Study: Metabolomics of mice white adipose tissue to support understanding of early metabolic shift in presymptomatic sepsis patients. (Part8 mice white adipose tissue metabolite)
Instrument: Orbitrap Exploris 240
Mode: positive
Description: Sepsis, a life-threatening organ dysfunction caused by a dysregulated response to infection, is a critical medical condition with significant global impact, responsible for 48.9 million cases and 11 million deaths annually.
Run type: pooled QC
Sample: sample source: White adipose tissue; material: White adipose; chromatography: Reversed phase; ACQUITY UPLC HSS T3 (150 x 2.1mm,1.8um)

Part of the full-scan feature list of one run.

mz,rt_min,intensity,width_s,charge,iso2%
186.185,4.97,7.5e4,3,-,-
359.240,4.98,1.9e5,3,-,-
131.070,4.98,1.8e5,4,-,-
385.129,5.00,3.2e5,3,-,-
478.108,5.00,2.9e5,3,-,-
239.103,5.00,1.5e5,3,-,-
232.154,5.00,1.3e5,2,-,-
86.096,5.01,4.6e5,4,-,-
322.107,5.01,3.2e5,3,-,-
246.206,5.01,2.5e5,3,-,-
126.066,5.01,2.4e5,3,-,-
336.096,5.01,1.0e5,3,-,-
247.111,5.02,8.0e5,3,1,-
431.141,5.02,2.5e5,3,-,-
436.272,5.03,2.7e5,3,-,-
261.145,5.04,5.7e5,3,-,-
359.240,5.04,1.7e5,3,-,-
257.113,5.04,1.1e5,3,-,-
387.271,5.04,1.0e5,3,-,-
368.193,5.04,8.1e4,3,-,-
322.187,5.05,6.4e5,3,1,-
153.066,5.05,5.9e5,3,-,-
138.043,5.05,4.7e5,4,-,-
599.091,5.05,4.3e5,3,1,45
369.013,5.05,3.0e5,3,-,-
313.126,5.05,2.7e5,3,-,-
327.122,5.05,1.5e5,2,-,-
130.086,5.05,1.3e5,144,-,-
197.059,5.05,1.1e5,2,-,-
315.679,5.05,1.0e5,3,-,-
457.154,5.05,8.6e4,3,-,-
514.943,5.05,7.5e4,3,-,-
362.086,5.06,8.5e5,3,-,-
310.176,5.06,3.2e5,8,1,-
159.028,5.06,1.1e5,3,-,-
375.235,5.06,8.9e4,4,-,-
417.246,5.08,2.5e5,3,1,-
165.031,5.08,9.3e4,3,-,-
201.123,5.08,7.2e4,4,-,-
245.100,5.09,4.4e5,22,1,-
307.122,5.09,4.4e5,3,-,-
402.246,5.09,2.4e5,3,-,-
314.091,5.09,1.6e5,3,-,-
274.176,5.09,1.1e5,3,-,-
345.225,5.09,1.0e5,3,-,-
359.265,5.10,1.2e5,2,-,-
466.241,5.10,1.1e5,3,-,-
269.113,5.10,9.4e4,3,-,-
199.180,5.11,3.8e5,8,1,-
306.081,5.11,3.3e5,3,-,-
246.206,5.12,1.7e5,3,-,-
189.123,5.12,1.6e5,3,-,-
527.678,5.12,1.3e5,3,-,-
331.234,5.12,9.2e4,2,-,-
130.159,5.12,7.1e4,10,-,-
271.075,5.13,8.1e5,4,1,6
203.139,5.13,7.9e5,3,-,-
86.096,5.13,2.9e5,4,-,-
181.064,5.15,4.5e5,4,-,-
173.078,5.15,3.9e5,3,-,-
311.127,5.15,3.1e5,4,-,-
133.086,5.15,2.7e5,4,-,-
168.123,5.15,2.7e5,3,-,-
348.070,5.15,2.2e5,3,-,-
187.144,5.15,1.5e5,3,-,-
293.116,5.15,9.9e4,3,-,-
346.091,5.16,1.5e5,2,-,-
296.124,5.16,9.4e4,3,-,-
485.235,5.17,7.0e4,3,-,-
527.161,5.18,6.9e5,2,-,-
159.028,5.18,5.4e5,3,-,-
138.043,5.18,2.9e5,3,-,-
332.042,5.18,1.9e5,3,-,-
297.131,5.18,1.5e5,3,-,-
243.183,5.19,8.6e5,3,2,-
485.359,5.19,3.7e5,3,-,-
236.128,5.19,3.0e5,9,1,-
253.118,5.19,2.5e5,3,-,-
187.126,5.19,1.5e5,313,1,-
487.299,5.19,1.3e5,3,-,-
460.277,5.19,9.9e4,3,-,-
334.040,5.19,8.0e4,3,-,-
271.092,5.19,7.3e4,3,-,-
99.044,5.20,4.7e5,3,-,-
334.690,5.20,1.9e5,3,-,-
71.049,5.20,8.5e4,3,-,-
244.191,5.21,6.9e5,3,1,-
451.276,5.21,3.6e5,3,-,-
451.026,5.21,2.9e5,3,2,-
359.240,5.21,1.5e5,3,-,-
253.148,5.21,1.1e5,3,-,-
619.005,5.21,9.3e4,3,3,-
451.778,5.21,7.0e4,3,-,-
310.140,5.23,4.0e5,3,-,-
373.185,5.23,3.1e5,3,2,-
276.144,5.23,1.5e5,2,-,-
331.234,5.23,1.1e5,4,-,-
114.066,5.23,9.3e4,57,-,-
86.096,5.24,2.2e5,4,-,-
211.106,5.24,7.3e4,3,-,-
153.041,5.25,4.0e5,3,-,-
153.054,5.25,3.7e5,3,-,-
605.704,5.25,8.0e4,3,-,-
177.102,5.25,7.6e4,3,-,-
160.076,5.26,4.6e5,3,-,-
306.060,5.26,4.4e5,3,-,-
135.030,5.26,1.6e5,3,-,-
347.052,5.26,1.6e5,3,-,-
380.185,5.26,9.1e4,3,-,-
110.035,5.26,9.1e4,3,-,-
165.031,5.27,2.8e5,8,-,-
219.134,5.27,2.1e5,3,-,-
260.160,5.27,1.8e5,3,-,-
563.222,5.27,1.5e5,4,1,-
625.131,5.27,1.5e5,4,-,-
624.880,5.27,1.0e5,2,-,-
171.113,5.27,9.1e4,3,-,-
282.114,5.28,4.4e5,4,2,-
359.240,5.28,3.3e5,4,1,-
462.269,5.28,3.1e5,3,2,-
455.748,5.28,1.1e5,3,-,-
253.118,5.29,4.4e5,3,-,-
240.102,5.29,1.4e5,3,-,-
240.144,5.29,1.1e5,7,-,-
260.197,5.29,9.8e4,3,-,-
149.081,5.29,9.0e4,38,-,-
132.102,5.31,7.5e5,3,-,-
372.206,5.31,1.6e5,3,-,-
235.111,5.31,1.5e5,3,-,-
346.197,5.31,1.3e5,3,-,-
72.081,5.32,5.5e5,3,-,-
488.283,5.32,1.5e5,3,-,-
367.150,5.32,1.2e5,3,-,-
419.253,5.33,2.0e5,3,-,-
209.092,5.33,1.3e5,3,-,-
122.096,5.33,9.6e4,8,-,-
301.679,5.33,8.7e4,3,-,-
362.086,5.34,4.4e5,3,-,-
323.039,5.34,3.6e5,3,-,-
133.049,5.34,2.5e5,3,-,-
419.002,5.34,2.4e5,3,-,-
539.326,5.34,2.2e5,3,3,-
576.306,5.34,1.3e5,3,3,-
345.225,5.34,1.2e5,3,-,-
136.014,5.34,1.1e5,3,-,-
154.025,5.34,1.0e5,3,-,-
445.196,5.34,1.0e5,3,-,-
154.038,5.34,9.5e4,3,-,-
255.207,5.34,8.1e4,3,-,-
294.145,5.35,5.5e5,3,-,-
446.016,5.35,2.5e5,3,-,-
235.658,5.35,1.8e5,3,-,-
445.008,5.35,1.7e5,3,-,-
368.073,5.35,1.6e5,3,-,-
201.123,5.35,1.5e5,3,-,-
311.124,5.35,9.8e4,3,-,-
292.133,5.35,9.5e4,2,-,-
293.113,5.35,7.1e4,3,-,-
290.160,5.36,3.0e5,2,-,-
276.108,5.36,2.1e5,10,-,-
567.005,5.36,1.1e5,3,3,-
563.005,5.36,9.0e4,3,-,-
250.144,5.38,2.9e5,7,1,-
220.146,5.38,1.7e5,3,-,-
276.180,5.38,1.4e5,3,-,-
416.262,5.38,1.2e5,3,-,-
303.145,5.39,3.5e5,3,-,-
624.711,5.39,1.5e5,3,3,-
150.055,5.39,1.5e5,3,-,-
101.060,5.39,1.1e5,8,-,-
151.061,5.39,7.0e4,3,-,-
98.175,5.40,7.2e5,3,-,-
294.181,5.40,1.8e5,3,-,-
375.235,5.40,1.3e5,3,-,-
397.172,5.40,1.2e5,3,-,-
97.169,5.40,1.1e5,3,-,-
81.148,5.40,9.0e4,3,-,-
474.267,5.41,1.3e5,3,-,-
81.033,5.43,5.6e5,3,-,-
113.000,5.43,4.3e5,3,-,-
267.134,5.43,3.9e5,3,1,-
354.106,5.43,3.2e5,3,-,-
127.050,5.43,2.8e5,3,-,-
260.160,5.43,2.8e5,3,-,-
144.066,5.43,2.3e5,4,-,-
452.251,5.43,2.1e5,3,-,-
359.062,5.43,1.5e5,2,-,-
239.043,5.43,1.4e5,2,-,-
146.081,5.43,1.2e5,59,-,-
298.115,5.44,3.1e5,3,-,-
116.071,5.44,2.0e5,16,-,-
167.082,5.44,1.4e5,3,-,-
235.111,5.44,1.3e5,3,-,-
309.161,5.44,1.2e5,3,-,-
71.086,5.44,1.1e5,3,-,-
88.112,5.46,5.1e5,3,-,-
330.185,5.46,3.0e5,3,2,-
274.091,5.46,1.6e5,3,-,-
253.106,5.46,1.6e5,3,-,-
457.762,5.46,1.4e5,3,2,-
